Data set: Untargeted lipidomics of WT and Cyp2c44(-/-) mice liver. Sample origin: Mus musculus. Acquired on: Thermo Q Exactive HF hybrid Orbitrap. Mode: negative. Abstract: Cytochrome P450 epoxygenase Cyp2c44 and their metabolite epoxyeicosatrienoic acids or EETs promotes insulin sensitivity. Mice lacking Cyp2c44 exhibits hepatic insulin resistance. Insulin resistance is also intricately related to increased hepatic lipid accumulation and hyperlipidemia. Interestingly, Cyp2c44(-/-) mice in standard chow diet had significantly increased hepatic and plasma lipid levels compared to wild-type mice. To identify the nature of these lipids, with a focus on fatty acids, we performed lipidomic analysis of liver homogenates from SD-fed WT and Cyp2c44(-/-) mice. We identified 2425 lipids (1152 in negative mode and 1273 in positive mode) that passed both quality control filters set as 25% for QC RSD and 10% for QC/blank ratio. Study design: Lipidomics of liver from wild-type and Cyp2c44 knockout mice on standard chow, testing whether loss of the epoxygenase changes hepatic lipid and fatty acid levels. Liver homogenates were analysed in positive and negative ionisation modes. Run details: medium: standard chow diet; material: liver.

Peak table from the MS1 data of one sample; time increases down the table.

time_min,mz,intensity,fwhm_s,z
2.03,407.1489,1.4e5,11,-
2.03,649.3806,1.3e5,11,-
2.03,687.3614,1.2e5,16,-
2.03,439.1595,1.1e5,7,-
2.07,223.1346,6.8e5,20,-
2.09,206.9733,1.3e5,44,-
2.11,289.9501,1.2e5,20,-
2.13,217.8661,2.0e5,15,-
2.13,315.8344,1.2e5,12,-
2.15,205.8403,6.7e5,14,-
2.15,219.8460,3.4e5,14,-
2.15,215.8690,3.0e5,15,-
2.15,265.8515,2.4e5,14,-
2.15,221.8431,2.2e5,14,-
2.15,209.8344,1.9e5,14,-
2.15,256.8226,1.6e5,14,-
2.15,267.8486,1.5e5,14,-
2.17,259.8166,7.1e5,14,-
2.17,207.8373,6.3e5,14,-
2.17,258.8194,1.4e5,15,-
2.17,253.8275,1.3e5,14,-
2.17,262.9306,1.1e5,15,-
2.24,377.1734,1.2e5,14,-
2.30,207.1396,4.3e5,17,1
2.32,498.9317,2.2e5,8,-
2.34,301.1305,3.1e5,16,-
2.40,307.1565,1.3e5,13,-
2.44,341.2344,7.1e5,20,1
2.44,367.2501,2.1e5,25,-
2.50,263.1659,1.1e5,12,-
2.52,431.1846,3.8e5,11,1
2.52,353.1620,1.9e5,13,-
2.52,443.1934,1.7e5,12,1
2.54,313.2398,1.2e6,26,-
2.54,421.2242,1.7e5,18,1
2.54,312.2276,1.5e5,36,-
2.57,271.0751,3.4e5,15,1
2.57,249.1502,2.1e5,14,-
2.57,385.1517,1.6e5,12,-
2.57,557.1701,1.2e5,11,1
2.60,384.1258,1.1e5,10,-
2.63,255.1973,6.8e5,11,1
2.63,400.1206,2.6e5,11,1
2.65,314.2432,2.4e5,24,-
2.65,355.1233,1.7e5,11,-
2.67,327.2191,4.4e5,20,1
2.69,413.1827,3.9e5,10,1
2.73,359.2241,5.1e5,13,1
2.73,355.2504,2.4e5,19,1
2.73,273.0906,1.3e5,9,-
2.73,363.1145,1.1e5,10,-
2.75,373.1431,7.1e5,10,1
2.75,324.2015,1.6e5,10,-
2.75,425.1444,1.5e5,12,-
2.77,441.1307,2.5e5,10,1
2.77,303.1978,2.3e5,19,1
2.84,337.2399,4.2e5,13,1
2.87,323.2241,2.5e5,13,1
2.87,265.1487,1.8e5,12,-
2.93,279.1976,1.2e5,13,-
2.95,327.2553,3.3e5,15,1
2.95,257.0494,1.7e5,10,-
3.00,309.2086,4.1e5,21,1
3.01,225.0134,1.6e5,95,-
3.01,459.2320,1.4e5,11,-
3.02,562.9576,2.6e5,15,-
3.02,267.1609,1.0e5,11,-
3.06,339.2552,2.4e5,17,1
3.08,369.2658,2.4e5,22,1
3.08,437.2919,1.3e5,12,1
3.10,413.1829,7.8e5,9,1
3.10,481.1702,3.0e5,9,1
3.10,403.1528,1.6e5,9,1
3.10,430.1727,1.4e5,10,1
3.12,337.2398,3.6e5,14,1
3.12,363.2555,3.6e5,15,1
3.12,527.1600,2.7e5,9,1
3.14,293.2133,4.1e5,13,1
3.17,408.2226,7.1e5,9,1
3.17,399.2764,1.7e5,33,1
3.19,325.2396,7.9e5,13,1
3.19,384.2228,2.9e5,9,1
3.21,315.2551,2.6e5,11,1
3.25,483.3129,1.2e6,9,1
3.25,610.3155,3.9e5,8,1
3.25,315.1976,1.1e5,11,-
3.29,643.2895,1.5e5,9,1
3.31,295.2288,7.3e5,21,1
3.36,522.2635,7.0e5,8,1
3.44,293.1767,1.1e5,12,-
3.46,233.1551,9.5e5,11,1
3.46,544.2689,7.0e5,10,1
3.46,361.2394,5.4e5,9,1
3.46,610.3147,1.4e5,7,1
3.48,474.2630,1.8e5,9,-
3.50,311.1698,2.3e5,13,1
3.50,419.2202,1.1e5,9,-
3.52,568.2684,1.3e6,8,1
3.52,586.3154,9.4e5,9,1
3.52,315.2550,9.3e5,10,1
3.54,363.2553,1.2e5,10,1
3.56,522.2634,3.9e5,8,1
3.58,562.3154,1.1e6,11,1
3.58,339.2550,3.8e5,11,1
3.58,321.2209,2.6e5,10,1
3.58,389.2704,1.2e5,10,1
3.58,309.1750,1.1e5,10,-
3.60,360.2224,4.1e5,8,1
3.60,578.2892,3.0e5,8,1
3.63,475.3072,5.3e5,10,1
3.63,459.2318,2.3e5,7,1
3.63,429.3017,1.5e5,8,1
3.65,319.2288,9.5e5,8,1
3.65,555.2735,3.6e5,8,1
3.65,379.2059,1.7e5,7,-
3.67,275.1657,1.0e6,8,1
3.67,443.1541,2.3e5,12,1
3.67,475.2646,2.3e5,11,1
3.67,442.1461,2.2e5,7,-
3.67,405.2289,2.2e5,12,1
3.67,456.0658,1.1e5,7,-
3.67,411.2163,1.1e5,8,-
3.69,619.2894,1.3e6,10,1
3.69,612.9543,1.8e5,10,-
3.69,497.2741,1.6e5,10,-
3.71,570.2837,1.6e5,8,1
3.71,552.2737,1.4e5,8,1
3.73,474.2633,4.1e5,8,-
3.73,544.2688,3.4e5,8,1
3.75,464.2923,1.1e5,7,-
3.77,359.2238,6.3e5,10,-
3.77,394.1461,2.9e5,8,-
3.77,248.9609,1.4e5,69,-
3.79,341.2132,8.7e5,8,1
3.79,286.9446,2.8e5,7,-
3.79,288.9418,2.7e5,7,-
3.79,363.2162,2.1e5,11,1
3.79,440.1513,1.2e5,11,-
3.79,554.2885,1.1e5,7,-
3.81,512.3000,7.8e5,7,1
3.81,395.1540,3.5e5,9,1
3.81,337.2396,2.4e5,8,1
3.83,409.2967,2.2e5,15,1
3.83,578.2891,1.2e5,11,1
3.85,317.2129,3.8e5,14,-
3.85,485.3282,2.5e5,7,1
3.85,588.3306,2.1e5,7,1
3.85,345.2346,1.7e5,17,-
3.85,379.2060,1.1e5,5,-
3.86,555.2730,2.7e5,7,1
3.88,291.1972,1.2e5,7,-
3.90,355.2861,6.7e5,12,1
3.92,507.2731,4.1e5,8,1
3.92,381.3015,1.8e5,9,-
3.92,522.2624,1.6e5,9,-
3.92,886.5612,1.5e5,6,-
3.94,680.3181,1.0e6,8,1
3.94,361.2391,1.0e6,7,1
3.94,862.5613,6.2e5,6,1
3.94,341.2337,4.2e5,9,1
3.94,335.2235,2.8e5,8,-
3.94,483.3336,2.6e5,35,1
3.94,221.1548,2.3e5,8,-
3.94,425.2918,2.0e5,39,-
3.94,726.3106,1.9e5,7,1
3.94,696.2919,1.5e5,7,-
3.94,629.3210,1.4e5,8,1
3.94,1247.6500,1.1e5,6,1
3.94,395.2806,1.1e5,16,-
3.96,602.3026,5.7e5,7,1
3.96,552.3103,5.2e5,7,1
3.96,450.2631,4.1e5,8,1
3.96,910.5611,2.3e5,8,1
3.96,455.3384,2.1e5,26,1
3.96,878.5562,2.0e5,7,1
3.96,555.3539,1.3e5,28,-
3.96,415.1983,1.2e5,49,-
3.96,373.2023,1.2e5,6,-
3.98,500.2791,1.3e5,6,-
4.00,410.2376,1.2e6,7,1
4.02,442.3166,1.6e5,7,-
4.04,621.3046,3.0e5,9,1
4.04,321.2441,1.6e5,9,-
4.04,397.1690,1.4e5,5,-
4.06,353.2703,6.7e5,15,1
4.06,299.2597,2.2e5,19,-
4.06,582.2841,2.2e5,6,-
4.06,608.2386,1.4e5,5,-
4.06,253.2177,1.1e5,193,-
4.08,345.2442,1.3e6,14,1
4.08,592.2657,1.2e6,7,1
4.08,524.5014,6.7e5,8,-
4.08,267.1966,4.9e5,7,-
4.08,624.2024,4.3e5,6,1
4.08,1574.8476,3.7e5,5,1
4.08,249.1497,3.5e5,7,-
4.08,1071.5451,2.6e5,5,1
4.08,371.2808,2.1e5,22,-
4.08,571.3851,1.7e5,21,-
4.08,455.3024,1.5e5,32,-
4.08,397.2263,1.3e5,6,-
4.08,431.1927,1.2e5,88,-
4.08,546.2837,1.1e5,6,-
4.10,524.0536,5.8e5,8,-
4.10,521.3094,5.7e5,7,-
4.10,524.4920,5.1e5,8,-
4.10,1017.5961,3.7e5,6,-
4.10,522.3029,1.7e5,8,-
4.10,315.1969,1.4e5,6,-
4.10,328.2373,1.3e5,137,-
4.10,433.2085,1.2e5,79,-
4.12,397.2962,5.2e5,20,-
4.12,485.3492,1.7e5,34,-
4.12,481.3173,1.3e5,23,-
4.12,300.9653,1.2e5,22,-
4.12,569.3693,1.1e5,60,-
4.12,585.3646,1.1e5,21,-
4.14,1091.6109,6.7e5,6,1
4.14,552.3101,4.2e5,8,1
4.14,361.2392,1.6e5,15,-
4.14,1081.6476,1.3e5,5,-
4.16,1131.6640,1.0e6,7,1
4.16,1155.6641,9.8e5,6,1
4.16,656.3181,5.3e5,7,1
4.16,578.3023,3.5e5,7,1
4.16,528.3097,3.1e5,7,-
4.16,538.2952,2.3e5,9,1
4.16,381.2652,1.4e5,17,-
4.16,387.2178,1.1e5,16,-
4.18,436.2530,5.9e5,6,1
4.18,325.1848,4.4e5,12,1
4.18,680.3181,3.5e5,7,1
4.18,1179.6648,3.0e5,5,1
4.18,427.3068,2.6e5,33,-
4.18,602.3017,2.2e5,5,-
4.18,457.3179,2.1e5,24,-
4.18,584.7984,1.7e5,7,-
4.18,398.2998,1.4e5,21,-
4.18,469.3173,1.4e5,33,-
4.18,702.3113,1.2e5,5,-
4.20,311.2236,6.2e5,8,-
4.20,327.2547,5.5e5,10,1
4.20,507.2729,3.7e5,7,1
4.20,439.3067,3.1e5,21,1
4.20,465.3225,1.6e5,20,-
4.20,391.2857,1.4e5,7,-
4.20,553.3752,1.4e5,80,-
4.20,499.3289,1.3e5,35,-
4.20,583.3859,1.1e5,55,-
4.20,597.4013,1.1e5,71,-
4.22,365.2701,9.9e5,7,1
4.22,1107.6648,5.3e5,5,1
4.22,513.3435,2.2e5,42,1
4.22,539.3588,1.5e5,57,-
4.22,543.3910,1.2e5,32,-
4.22,243.0876,1.2e5,143,-
4.22,556.3255,1.1e5,6,-
4.23,632.3179,8.4e5,7,1
4.23,648.2926,1.3e5,5,-
4.23,509.3490,1.2e5,46,-
4.23,495.3335,1.1e5,63,-
4.25,504.3099,9.0e5,6,1
4.25,554.3022,5.9e5,7,1
4.25,969.5958,2.7e5,5,-
4.25,293.1797,2.5e5,7,-
4.25,862.5612,2.0e5,6,-
4.25,200.1197,1.6e5,227,-
4.25,678.3095,1.5e5,6,-
4.25,343.2488,1.1e5,36,-
4.27,250.1450,6.9e5,6,-
4.27,561.0128,4.4e5,6,-
4.27,567.6773,4.2e5,6,-
4.29,1049.5645,1.3e6,6,1
4.29,1001.5645,7.9e5,7,1
4.29,521.3088,3.6e5,7,-
4.29,497.3492,3.1e5,25,1
4.29,385.2966,2.9e5,13,1
4.29,385.2602,1.9e5,14,-
4.29,1545.9004,1.6e5,5,-
4.29,600.2043,1.4e5,5,-
4.29,413.2911,1.4e5,19,-
4.29,624.2034,1.1e5,6,-
4.31,321.2441,1.1e6,7,1
4.31,592.2655,5.0e5,8,1
4.31,568.2653,3.5e5,7,1
4.31,524.0580,3.3e5,7,-
4.31,497.5102,3.2e5,6,-
4.31,503.0709,3.1e5,6,-
4.31,500.0732,2.6e5,7,-
4.31,489.2772,1.7e5,11,-
4.31,492.3345,1.5e5,6,-
4.31,557.3699,1.4e5,41,-
4.31,214.9694,1.4e5,44,-
4.31,615.4104,1.2e5,35,-
4.33,662.9508,2.5e5,7,-
4.33,423.3123,1.8e5,28,-
4.33,499.3077,1.2e5,6,-
4.33,509.2676,1.1e5,5,-
4.35,359.2234,2.5e5,7,-
4.35,1067.6112,2.3e5,6,-
4.35,389.2341,1.1e5,5,-
4.37,395.3172,3.6e5,9,1
4.37,528.3084,1.9e5,7,-
4.37,977.5654,1.7e5,4,1
4.37,483.2956,1.1e5,15,-
4.39,369.3016,1.2e6,7,1
4.39,656.3181,3.3e5,7,1
4.39,953.5647,3.2e5,5,-
4.39,578.3030,1.5e5,5,1
4.39,1131.6642,1.4e5,5,-
4.41,468.3337,1.2e6,7,1
4.41,544.2663,3.9e5,7,1
4.41,371.2596,3.1e5,13,1
4.41,280.2367,1.3e5,29,-
4.43,311.2601,5.8e5,6,1
4.43,381.3019,5.0e5,7,1
4.43,493.2636,4.3e5,6,1
4.43,430.3174,2.9e5,9,1
4.43,552.2744,1.7e5,5,-
4.43,621.3045,1.6e5,7,-
4.43,525.3046,1.1e5,11,-
4.47,317.2129,3.1e5,6,-
4.47,371.3175,2.7e5,8,1
4.49,411.3122,7.8e5,16,1
4.49,568.2653,3.4e5,8,1
4.49,355.2498,1.5e5,25,-
4.51,1019.6119,9.1e5,6,1
4.51,469.3541,5.7e5,12,1
4.51,412.2534,3.8e5,6,1
4.51,379.2861,3.7e5,8,1
4.51,1001.5647,2.9e5,6,-
4.51,453.3227,1.5e5,79,-
4.53,1083.6640,7.3e5,5,1
4.53,632.3182,5.7e5,7,1
4.53,504.3095,3.3e5,6,1
4.53,554.3026,3.0e5,7,1
4.53,243.1966,3.0e5,6,-
4.53,313.2757,2.2e5,9,-
4.53,429.3227,1.1e5,39,-
4.55,441.3228,4.7e5,27,1
4.55,552.3320,4.6e5,6,1
4.55,407.2924,1.8e5,5,-
4.57,527.3589,1.7e5,44,1
4.59,571.2891,1.0e6,6,1
4.59,341.2705,2.4e5,7,-
4.63,313.2395,4.9e5,11,1
4.63,496.2689,3.8e5,7,1
4.63,345.2445,3.4e5,7,1
4.63,528.2741,1.9e5,6,-
4.65,434.2376,4.8e5,5,1
4.65,544.2667,3.9e5,5,1
4.67,456.3338,1.2e6,6,1
4.67,371.2599,2.3e5,12,1
4.67,392.2929,1.4e5,6,-
4.71,293.2129,7.0e5,6,1
4.71,438.2633,6.0e5,6,1
4.71,658.3343,5.3e5,6,1
4.71,580.3184,2.2e5,6,-
4.71,530.3260,1.1e5,5,-
4.71,464.2787,1.0e5,6,-
4.73,341.2131,7.2e5,6,1
4.73,257.2127,3.1e5,8,-
4.73,493.2971,2.2e5,6,-
4.73,406.2736,1.7e5,6,-
4.75,347.2600,4.6e5,6,-
4.77,461.2682,1.5e5,10,-
4.79,299.2602,3.7e5,16,1
4.79,225.0133,1.3e5,25,-
4.79,248.9609,1.2e5,24,-
4.81,540.3318,1.3e5,6,-
4.83,552.3321,1.2e6,7,1
4.83,339.2009,7.8e5,9,1
4.83,597.3053,5.9e5,6,1
4.83,317.2132,4.4e5,6,1
4.85,269.2128,1.4e6,6,1
4.85,640.3628,4.6e5,5,1
4.85,323.2603,4.5e5,7,1
4.85,570.2817,2.0e5,6,-
4.85,522.2845,1.3e5,7,-
4.87,366.2655,1.4e5,5,-
4.87,669.3257,1.2e5,8,-
4.89,341.2132,1.0e6,5,1
4.89,381.3021,4.8e5,6,1
4.89,578.3473,1.2e5,5,1
4.89,445.2731,1.1e5,10,-
4.91,509.2892,1.1e6,6,1
4.91,506.2893,5.6e5,6,1
4.91,325.2758,1.5e5,11,-
4.93,483.2738,8.1e5,6,1
4.93,535.2941,1.5e5,12,-
4.95,464.2786,1.2e6,7,1
4.95,490.2967,4.0e5,6,-
4.95,373.2755,3.3e5,5,-
4.95,479.3385,1.7e5,7,-
4.95,373.1663,1.6e5,5,-
4.97,614.3461,4.8e5,6,1
4.97,1035.6646,3.1e5,5,-
4.97,480.2739,2.9e5,6,-
4.97,347.2600,2.8e5,11,1
4.97,530.3032,2.3e5,6,-
